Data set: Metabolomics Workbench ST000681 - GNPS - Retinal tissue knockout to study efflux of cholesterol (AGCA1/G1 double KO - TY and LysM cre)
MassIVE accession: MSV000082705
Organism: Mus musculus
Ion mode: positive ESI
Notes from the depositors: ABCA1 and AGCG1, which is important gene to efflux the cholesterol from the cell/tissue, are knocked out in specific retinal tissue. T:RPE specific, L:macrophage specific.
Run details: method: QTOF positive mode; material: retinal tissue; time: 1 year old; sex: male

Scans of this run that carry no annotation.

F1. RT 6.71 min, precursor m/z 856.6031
184.0732 9
651.5340 8
673.5187 84
786.6017 7
787.6057 94
797.5109 100
834.6033 12
837.6113 56
845.6562 17
853.8503 4

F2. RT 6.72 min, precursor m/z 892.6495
184.0745 26
834.6011 100
860.6178 96
892.6545 24

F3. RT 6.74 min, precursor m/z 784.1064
184.0733 9
627.5345 100
750.5454 7
768.5589 66

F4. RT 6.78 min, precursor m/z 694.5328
252.2686 10
264.2692 100
282.2799 14
502.4974 6
520.5085 57
538.5200 5
579.5335 21

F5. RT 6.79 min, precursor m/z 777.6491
184.0738 45
185.0763 3
378.2772 4
385.2752 11
388.2920 3
611.5388 7
636.5424 4
719.5732 7
752.5526 11
762.5878 78
777.6452 100

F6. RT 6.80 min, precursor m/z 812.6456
184.0734 100
185.0762 35
186.0780 14
627.5330 5
651.5360 49
808.5806 4
810.0147 12

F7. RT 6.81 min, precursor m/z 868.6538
184.0735 14
649.5165 4
773.5040 6
810.5999 100
812.6099 28
820.5910 9
832.5834 32
868.6526 25

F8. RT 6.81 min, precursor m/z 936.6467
184.0737 18
810.6027 100
812.6046 13
820.6086 5
832.5792 16
868.6491 20
936.6436 39

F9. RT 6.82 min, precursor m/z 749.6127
184.0741 30
185.0772 5
651.5366 100

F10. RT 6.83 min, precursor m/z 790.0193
184.0742 24
185.0771 4
605.5494 5
651.5356 32
749.5894 100

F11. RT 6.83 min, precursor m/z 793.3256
341.3054 6
342.3092 5
650.4623 6
651.5324 70
652.5360 100
653.6105 10
654.0115 12
654.2193 11
654.4039 11
654.5956 8
791.0290 4

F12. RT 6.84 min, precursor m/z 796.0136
651.5331 12
652.5375 100
653.5386 10
654.5450 32
655.5479 13

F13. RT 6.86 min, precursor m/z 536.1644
149.0454 6
167.0557 8
239.0957 6
281.0508 10
299.0626 81
344.9773 13
359.0299 10
415.0373 21
503.1079 31
519.1403 23
536.1656 100

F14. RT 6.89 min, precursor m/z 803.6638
184.0738 34
603.5333 13
744.5889 39
745.5921 100

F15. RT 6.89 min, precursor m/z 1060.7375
184.0740 13
744.5897 11
745.5931 100
803.6439 23
1060.7365 61

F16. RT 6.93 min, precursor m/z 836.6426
184.0738 100
185.0767 6
651.5358 62
677.5513 34
760.5857 16
774.5999 6
818.6004 83
833.9479 5

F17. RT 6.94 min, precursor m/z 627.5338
250.2541 5
262.2535 70
280.2644 9
341.3052 9
528.5116 8
546.5248 100
627.5338 67

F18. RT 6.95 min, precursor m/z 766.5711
363.2875 18
389.3019 3
390.2752 9
611.5387 30
625.5198 4
707.4954 14
746.6034 31
752.5568 63
766.5662 100

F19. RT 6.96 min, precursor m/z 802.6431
184.0726 21
390.2759 5
413.3048 10
605.5476 7
627.5341 43
649.5161 22
734.5587 13
744.5877 90
747.4854 12
790.5347 100

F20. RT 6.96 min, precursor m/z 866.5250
184.0732 19
390.2768 6
413.3038 13
627.5326 17
649.5185 7
744.5892 100
790.5355 46
790.6223 9
802.5950 71
806.4943 12

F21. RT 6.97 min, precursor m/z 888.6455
184.0736 16
413.3064 9
627.5331 12
649.5112 7
681.5744 5
734.5703 6
744.5878 100
747.4857 5
763.4572 7
790.5372 43
790.6336 6
802.5936 61
806.4995 25
866.5738 10
866.6386 11
888.6358 62

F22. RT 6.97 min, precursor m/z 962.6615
184.0737 17
413.3081 2
627.5323 4
649.5121 2
734.5694 2
744.5847 28
763.4518 2
790.5370 11
790.6292 2
802.5981 18
806.4952 6
866.5898 1
866.6443 5
888.6480 25
962.6584 100

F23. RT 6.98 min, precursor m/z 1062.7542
184.0728 12
744.5872 8
790.5338 4
802.6096 4
888.6451 10
962.6636 86
1062.7444 100

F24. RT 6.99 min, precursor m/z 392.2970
149.0237 100
150.0272 49
167.0346 15
168.0377 7
280.1618 5
366.2635 6

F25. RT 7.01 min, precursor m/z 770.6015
184.0734 15
313.2741 4
364.2623 2
535.5093 2
627.5384 2
628.5344 3
629.5455 37
676.5284 11
762.6019 2
770.5955 100

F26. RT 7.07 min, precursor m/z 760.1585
184.0730 100
185.0761 10
313.2746 11
339.2895 41
364.2609 14
390.2760 5
561.5213 13
702.5430 58

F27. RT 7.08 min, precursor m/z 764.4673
184.0729 100
185.0756 43
186.0772 22
760.6256 20
762.1724 11

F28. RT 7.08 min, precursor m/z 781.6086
629.5482 7
630.5538 100
764.6025 16
771.5768 58

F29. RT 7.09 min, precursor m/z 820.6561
184.0734 15
679.5657 4
726.5122 5
762.5990 100
784.5810 13
785.5867 33

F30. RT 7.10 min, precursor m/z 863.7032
184.0727 19
762.5998 6
776.5530 8
838.6316 100

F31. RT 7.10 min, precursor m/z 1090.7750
184.0726 12
385.2738 3
762.6006 10
776.5563 13
838.6290 66
863.6345 58
1090.7771 100

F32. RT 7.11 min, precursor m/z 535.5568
252.2694 9
253.2724 9
264.2696 93
265.2732 100
282.2800 13
283.2840 14
505.5181 7
517.5156 23

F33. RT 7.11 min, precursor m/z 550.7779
252.2699 5
253.2725 5
264.2688 53
265.2726 59
282.2798 8
283.2814 7
517.5202 9
535.5275 100

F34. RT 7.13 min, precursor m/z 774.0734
184.0727 10
264.2688 7
265.2746 5
535.5270 32
574.5115 100
610.5872 24
639.6267 11
763.6093 5

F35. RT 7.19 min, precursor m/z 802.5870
385.2738 6
637.5545 100
778.5716 34

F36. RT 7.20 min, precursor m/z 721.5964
579.5353 49
580.5381 100

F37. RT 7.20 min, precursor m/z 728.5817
337.2753 25
339.2906 4
392.2946 13
579.5367 9
580.5403 100
587.5409 10
721.5604 4

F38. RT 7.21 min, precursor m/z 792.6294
184.0743 14
185.0772 6
186.0788 6
651.5372 28
792.6247 100

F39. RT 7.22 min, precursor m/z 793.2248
184.0742 30
185.0772 13
186.0789 14
651.5358 100
652.5366 98
791.6278 11

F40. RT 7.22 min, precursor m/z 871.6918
184.0734 15
651.5359 27
652.5358 100
788.6199 69
792.6273 88
793.5569 56
793.6295 67
871.6996 20
